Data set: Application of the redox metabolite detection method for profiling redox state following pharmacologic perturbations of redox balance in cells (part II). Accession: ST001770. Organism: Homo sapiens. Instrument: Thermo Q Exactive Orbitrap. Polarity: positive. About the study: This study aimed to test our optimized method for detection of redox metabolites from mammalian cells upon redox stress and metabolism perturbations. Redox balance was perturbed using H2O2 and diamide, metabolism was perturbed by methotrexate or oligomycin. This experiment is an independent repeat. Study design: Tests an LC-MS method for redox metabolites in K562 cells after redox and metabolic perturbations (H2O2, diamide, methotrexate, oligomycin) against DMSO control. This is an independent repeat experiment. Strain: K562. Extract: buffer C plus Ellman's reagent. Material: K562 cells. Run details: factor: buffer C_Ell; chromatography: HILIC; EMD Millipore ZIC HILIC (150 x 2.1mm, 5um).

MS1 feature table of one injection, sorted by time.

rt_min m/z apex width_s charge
7.28 208.169 1.3e5 167 -
7.28 576.408 1.1e5 9 -
7.31 189.123 9.7e5 13 -
7.31 211.105 6.2e5 13 -
7.31 162.997 3.2e5 74 -
7.31 144.102 2.7e5 13 -
7.31 171.138 2.2e5 43 -
7.31 115.935 2.0e5 9 -
7.31 131.162 1.9e5 41 -
7.31 450.154 1.3e5 9 -
7.35 575.129 7.3e5 15 -
7.35 154.044 3.6e5 13 -
7.35 371.150 2.8e5 13 -
7.35 455.169 2.0e5 15 -
7.35 378.138 1.6e5 15 -
7.35 166.086 1.5e5 28 -
7.35 226.025 1.0e5 15 -
7.39 172.120 3.1e5 9 -
7.39 126.102 2.9e5 11 -
7.39 170.099 2.4e5 9 -
7.39 433.330 2.2e5 173 -
7.39 381.179 2.2e5 13 -
7.39 597.110 2.0e5 15 -
7.39 113.107 1.9e5 22 -
7.39 97.991 1.6e5 41 -
7.39 122.096 1.6e5 80 -
7.39 409.182 1.5e5 22 -
7.39 86.096 1.5e5 17 -
7.39 248.076 1.4e5 15 -
7.39 244.165 1.0e5 15 -
7.39 758.565 8.2e4 17 -
7.42 174.085 6.6e5 15 -
7.42 263.075 6.3e5 22 -
7.42 182.072 4.7e5 13 -
7.42 121.065 4.2e5 15 -
7.42 171.090 3.9e5 17 -
7.42 118.065 3.3e5 13 -
7.42 171.074 3.1e5 9 -
7.42 372.958 2.4e5 17 -
7.42 91.054 2.1e5 15 -
7.42 394.940 1.7e5 17 -
7.42 576.132 1.7e5 15 -
7.42 429.100 1.6e5 13 -
7.42 344.133 1.5e5 13 -
7.42 123.055 1.4e5 76 -
7.42 273.107 1.3e5 22 -
7.42 437.131 1.2e5 11 -
7.42 107.049 1.1e5 13 -
7.42 440.053 1.1e5 13 -
7.42 230.006 1.1e5 46 -
7.42 252.997 1.1e5 63 -
7.42 464.372 1.1e5 17 -
7.42 789.615 1.1e5 22 -
7.42 159.117 1.0e5 20 -
7.42 184.073 1.0e5 15 -
7.42 371.100 9.4e4 9 -
7.42 366.115 9.4e4 9 -
7.42 488.357 7.7e4 17 -
7.42 242.018 7.2e4 11 -
7.46 188.101 1.0e6 15 -
7.46 285.057 6.7e5 17 1
7.46 145.099 6.4e5 13 -
7.46 219.097 4.8e5 17 -
7.46 183.078 3.4e5 19 -
7.46 220.037 3.4e5 15 -
7.46 331.001 2.9e5 239 -
7.46 120.052 2.8e5 13 -
7.46 137.059 2.3e5 13 -
7.46 241.079 2.3e5 13 -
7.46 245.065 2.2e5 22 -
7.46 125.090 1.9e5 87 -
7.46 431.384 1.5e5 33 -
7.46 252.048 1.5e5 22 -
7.46 130.067 1.5e5 13 -
7.46 127.076 1.2e5 13 -
7.46 150.076 1.1e5 15 -
7.46 239.063 1.1e5 9 -
7.46 375.042 8.6e4 11 -
7.46 261.054 8.5e4 11 -
7.46 111.055 8.3e4 20 -
7.46 145.170 8.1e4 22 -
7.46 84.044 7.8e4 19 -
7.46 532.438 7.5e4 20 -
7.46 138.055 6.6e4 15 -
7.46 116.107 6.0e4 20 -
7.50 193.094 3.6e5 22 -
7.50 175.057 3.4e5 15 -
7.50 277.088 3.3e5 15 -
7.50 142.096 2.4e5 13 -
7.50 191.105 2.1e5 13 -
7.50 782.563 1.8e5 30 -
7.50 301.031 1.8e5 17 -
7.50 151.096 1.5e5 71 -
7.50 537.165 1.2e5 54 -
7.50 95.049 1.0e5 11 -
7.50 560.469 8.1e4 17 -
7.50 383.217 7.9e4 11 -
7.50 446.975 4.7e4 9 -
7.51 308.133 1.5e5 18 -
7.53 279.158 2.4e5 84 -
7.53 163.133 2.0e5 80 -
7.53 248.016 1.5e5 17 -
7.53 209.068 1.1e5 17 -
7.53 445.164 1.0e5 15 -
7.53 233.046 1.0e5 13 -
7.53 156.987 8.9e4 20 -
7.53 100.076 7.4e4 9 -
7.53 74.060 6.1e4 9 -
7.53 733.555 6.1e4 9 -
7.53 440.267 5.6e4 11 -
7.57 228.232 1.9e5 78 -
7.57 203.183 1.1e5 56 -
7.57 150.998 8.9e4 9 -
7.57 415.210 8.7e4 24 -
7.57 210.060 8.2e4 15 -
7.57 204.123 7.8e4 11 -
7.57 173.055 7.5e4 13 -
7.57 360.361 7.2e4 13 -
7.57 147.091 5.6e4 17 -
7.60 189.087 3.3e5 13 -
7.60 161.092 1.3e5 15 -
7.60 428.275 1.2e5 35 -
7.60 235.128 1.2e5 13 -
7.60 448.362 1.1e5 61 -
7.60 215.223 1.0e5 48 -
7.60 210.196 8.9e4 15 -
7.60 172.152 8.7e4 26 -
7.60 158.096 7.6e4 17 -
7.60 212.106 7.6e4 9 -
7.60 170.129 7.6e4 13 -
7.60 284.098 7.5e4 46 -
7.60 371.100 7.5e4 11 -
7.60 399.249 7.4e4 11 -
7.60 285.200 7.1e4 15 -
7.64 162.104 6.7e5 13 -
7.64 276.143 2.8e5 13 -
7.64 128.953 1.5e5 17 -
7.64 224.058 1.0e5 11 -
7.64 285.091 9.4e4 11 -
7.64 146.092 7.3e4 9 -
7.64 219.195 4.8e4 9 -
7.68 233.063 3.5e5 17 -
7.68 417.209 1.4e5 11 -
7.68 153.041 1.0e5 11 -
7.68 460.269 6.2e4 13 -
7.68 114.055 5.8e4 9 -
7.71 163.109 4.8e5 13 -
7.71 162.125 1.5e5 13 -
7.71 462.146 1.2e5 82 -
7.71 123.040 1.2e5 48 -
7.71 98.984 6.7e4 13 -
7.71 174.127 5.5e4 15 -
7.75 164.116 9.3e5 13 -
7.75 162.119 8.0e5 11 -
7.75 161.136 7.6e5 13 1
7.75 236.014 6.4e5 30 -
7.75 162.167 2.7e5 9 -
7.75 279.101 2.3e5 76 -
7.75 134.081 1.2e5 20 -
7.75 450.022 1.2e5 22 -
7.75 285.081 1.2e5 17 -
7.75 102.091 1.0e5 15 -
7.75 173.055 1.0e5 26 -
7.75 195.101 1.0e5 59 -
7.75 449.038 9.6e4 13 -
7.75 198.127 9.5e4 61 -
7.75 251.185 8.9e4 63 -
7.75 147.114 8.7e4 9 -
7.75 448.007 7.7e4 13 -
7.75 358.233 7.7e4 22 -
7.75 252.009 7.7e4 11 -
7.75 121.039 6.8e4 13 -
7.75 161.888 6.4e4 9 -
7.75 194.140 5.3e4 9 -
7.78 162.122 2.4e5 15 -
7.78 307.064 1.4e5 20 -
7.78 136.021 1.3e5 67 -
7.78 235.169 1.0e5 65 -
7.78 100.112 9.8e4 71 -
7.78 186.160 7.7e4 13 -
7.78 251.075 7.0e4 9 -
7.78 400.243 6.5e4 11 -
7.78 246.000 5.7e4 9 -
7.82 854.094 1.2e5 17 -
7.82 225.098 9.5e4 22 -
7.82 399.250 7.7e4 9 -
7.82 155.106 7.4e4 22 -
7.82 300.201 6.6e4 9 -
7.86 156.102 8.4e5 13 -
7.86 230.186 7.0e5 15 1
7.86 277.089 5.6e5 13 -
7.86 405.569 3.4e5 11 -
7.86 213.063 3.3e5 15 -
7.86 832.113 3.0e5 15 -
7.86 407.110 1.7e5 13 -
7.86 392.192 1.6e5 13 -
7.86 146.980 1.4e5 56 -
7.86 274.187 1.4e5 15 -
7.86 129.066 1.3e5 13 -
7.86 390.105 1.1e5 15 -
7.86 203.042 1.1e5 9 -
7.86 596.216 1.1e5 9 -
7.86 192.086 1.0e5 9 -
7.86 227.175 9.9e4 48 -
7.86 123.091 8.4e4 43 -
7.86 624.170 6.9e4 13 -
7.86 144.138 6.1e4 26 -
7.86 532.438 6.0e4 17 -
7.86 248.016 6.0e4 22 -
7.86 876.074 5.7e4 11 -
7.86 150.112 5.0e4 17 -
7.89 202.082 9.6e5 17 1
7.89 145.049 5.7e5 17 -
7.89 198.097 5.5e5 17 -
7.89 147.022 4.8e5 24 -
7.89 391.101 4.7e5 15 -
7.89 213.123 4.5e5 15 -
7.89 219.026 4.4e5 15 -
7.89 127.039 3.8e5 17 -
7.89 85.028 3.7e5 15 -
7.89 261.120 2.9e5 20 -
7.89 112.076 1.8e5 13 -
7.89 386.146 1.7e5 11 -
7.89 221.113 1.5e5 11 -
7.89 413.083 1.4e5 13 -
7.89 236.072 1.4e5 22 -
7.89 220.070 1.4e5 11 -
7.89 163.060 1.3e5 15 -
7.89 316.187 1.2e5 17 -
7.89 210.196 9.1e4 39 -
7.89 414.177 9.1e4 17 -
7.89 414.140 9.0e4 11 -
7.89 399.143 8.8e4 30 -
7.89 271.090 8.7e4 9 -
7.89 407.075 8.0e4 11 -
7.89 186.076 7.6e4 9 -
7.89 226.025 7.1e4 17 -
7.89 146.159 7.1e4 24 -
7.89 171.089 7.1e4 24 -
7.89 353.120 6.3e4 11 -
7.89 290.123 4.9e4 13 -
7.93 249.107 7.9e5 13 1
7.93 241.129 3.8e5 13 -
7.93 89.034 1.8e5 20 -
7.93 222.097 1.3e5 17 -
7.93 256.081 9.5e4 13 -
7.93 143.081 8.3e4 15 -
7.93 97.028 5.8e4 11 -
7.97 148.097 1.0e6 17 1
7.97 173.092 1.0e6 15 1
7.97 314.084 4.2e5 15 -
7.97 440.205 7.9e4 30 -
7.97 111.055 6.6e4 24 -
7.97 399.080 6.2e4 9 -
7.97 246.108 6.2e4 15 -
7.97 84.081 6.0e4 13 -
7.97 220.118 5.7e4 13 -
7.97 337.160 5.6e4 15 -
7.97 157.133 5.6e4 17 -
7.97 191.111 5.5e4 13 -
7.97 156.987 5.5e4 15 -
7.97 378.021 5.1e4 9 -
8.00 149.026 7.0e5 13 -
8.00 376.026 5.9e5 35 -
8.00 244.129 4.0e5 17 -
8.00 274.091 3.6e5 15 1
8.00 204.009 2.4e5 11 -
8.00 130.086 2.1e5 15 -
8.00 210.017 1.6e5 11 -
8.00 405.189 1.3e5 26 -
8.00 401.113 9.8e4 24 -
8.00 86.096 8.3e4 26 -
8.00 471.292 6.6e4 13 -
8.00 102.055 6.6e4 33 -
8.00 74.024 6.5e4 9 -
8.00 330.058 5.9e4 9 -
8.00 257.074 5.5e4 9 -
8.00 142.086 5.2e4 15 -
8.04 172.067 1.0e5 13 -
8.04 181.008 9.1e4 20 -
8.04 421.335 8.8e4 48 -
8.04 372.065 7.3e4 22 -
8.04 186.160 4.9e4 13 -
8.07 224.112 2.3e5 17 -
8.07 236.149 1.5e5 20 -
8.07 226.082 9.7e4 33 -
8.07 269.110 9.5e4 11 -
8.07 205.086 8.5e4 43 -
8.07 131.118 6.2e4 28 -
8.11 247.128 7.5e5 15 1
8.11 209.003 3.1e5 11 -
8.11 203.066 2.2e5 15 -
8.11 340.267 1.6e5 65 -
8.11 225.048 1.4e5 13 -
8.11 377.030 1.3e5 15 -
8.11 184.180 7.4e4 26 -
8.11 304.247 7.3e4 39 -
8.11 120.081 5.9e4 13 -
8.11 172.133 5.4e4 11 -
8.15 530.997 2.7e5 11 -
8.15 207.086 2.2e5 13 -
8.15 270.154 1.3e5 11 -
8.15 242.123 1.0e5 15 -
8.15 100.076 7.0e4 17 -
8.15 175.043 6.7e4 15 -
8.15 185.056 6.0e4 11 -
8.18 344.090 9.5e5 11 1
8.18 279.118 7.1e5 17 1
8.18 361.207 1.9e5 15 -
8.18 231.145 1.6e5 15 -
8.18 383.399 1.5e5 48 -
8.18 213.015 1.5e5 9 -
8.18 150.076 9.8e4 11 -
8.18 291.021 9.1e4 11 -
8.18 163.075 7.6e4 30 -
8.18 358.233 6.8e4 15 -
8.18 98.984 5.5e4 22 -
8.22 269.039 7.7e5 11 -
8.22 203.102 2.4e5 22 -
8.22 227.102 2.1e5 30 -
8.22 406.131 1.5e5 35 -
8.22 545.048 1.2e5 9 -
8.22 276.143 1.2e5 13 -
8.22 117.066 1.1e5 11 -
8.22 576.409 8.8e4 24 -
8.22 191.066 7.9e4 30 -
8.22 178.122 7.5e4 28 -
8.22 309.041 7.2e4 9 -
8.22 173.021 6.1e4 9 -
8.22 265.179 6.0e4 24 -
8.22 539.030 5.8e4 9 -
8.22 74.060 5.7e4 22 -
8.22 282.221 5.4e4 15 -
8.22 523.053 5.3e4 9 -
8.22 287.221 5.1e4 9 -
8.25 259.092 6.7e5 13 1
8.25 319.023 3.2e5 11 -
8.25 398.008 2.3e5 37 -
8.25 395.132 2.0e5 13 -
8.25 120.011 1.7e5 9 -
8.25 260.123 1.6e5 26 -
8.25 349.090 1.1e5 9 -
8.25 565.054 1.0e5 9 -
8.25 574.055 1.0e5 19 -
8.25 261.108 8.7e4 15 -
8.25 334.139 8.3e4 13 -
8.25 116.107 7.5e4 22 -
8.25 626.740 7.0e4 26 -
8.25 250.188 6.1e4 26 -
8.25 127.050 5.9e4 9 -
8.29 254.069 1.7e5 15 -
8.29 531.051 1.4e5 9 -
8.29 165.996 1.4e5 15 -
8.29 330.008 1.0e5 48 -
8.29 185.967 9.8e4 11 -
8.29 526.042 9.6e4 13 -
8.29 139.975 7.9e4 13 -
8.29 158.096 7.6e4 30 -
8.29 151.112 7.3e4 26 -
8.29 155.106 6.6e4 11 -
8.29 396.982 6.6e4 11 -
8.33 272.999 7.0e5 15 -
8.33 229.957 6.0e5 17 -
8.33 241.129 4.3e5 19 -
8.33 211.946 3.3e5 15 -
8.33 552.075 3.2e5 17 -
8.33 262.128 3.1e5 13 -
8.33 641.009 2.9e5 13 -
8.33 120.011 2.7e5 13 -
8.33 70.777 2.5e5 13 -
8.33 344.993 2.4e5 19 -
8.33 90.055 2.0e5 15 -
8.33 70.776 1.7e5 13 -
8.33 332.075 1.3e5 13 -
8.33 172.152 1.1e5 30 -
8.33 256.092 1.1e5 15 -
8.33 301.978 1.1e5 11 -
8.33 79.750 8.6e4 11 -
8.33 159.117 8.4e4 41 -
8.33 121.039 6.9e4 24 -
8.33 120.055 6.8e4 30 -
8.33 274.995 5.6e4 9 -
8.36 148.097 9.9e5 15 1
8.36 235.092 3.0e5 15 -
8.36 183.964 1.1e5 15 -
8.36 399.249 7.6e4 30 -
8.36 260.160 7.5e4 9 -
8.36 305.001 7.4e4 13 -
8.36 259.113 6.1e4 9 -
8.36 174.127 5.4e4 9 -
8.40 339.263 7.1e5 69 -
8.40 282.117 7.0e5 13 1
8.40 264.107 3.8e5 13 -
8.40 147.076 2.0e5 28 -
8.40 106.086 1.9e5 22 -
8.40 189.087 1.8e5 28 -
8.40 474.255 1.7e5 11 -
8.40 510.047 9.6e4 15 -
8.40 813.681 8.8e4 19 -
8.42 308.121 9.3e4 13 -
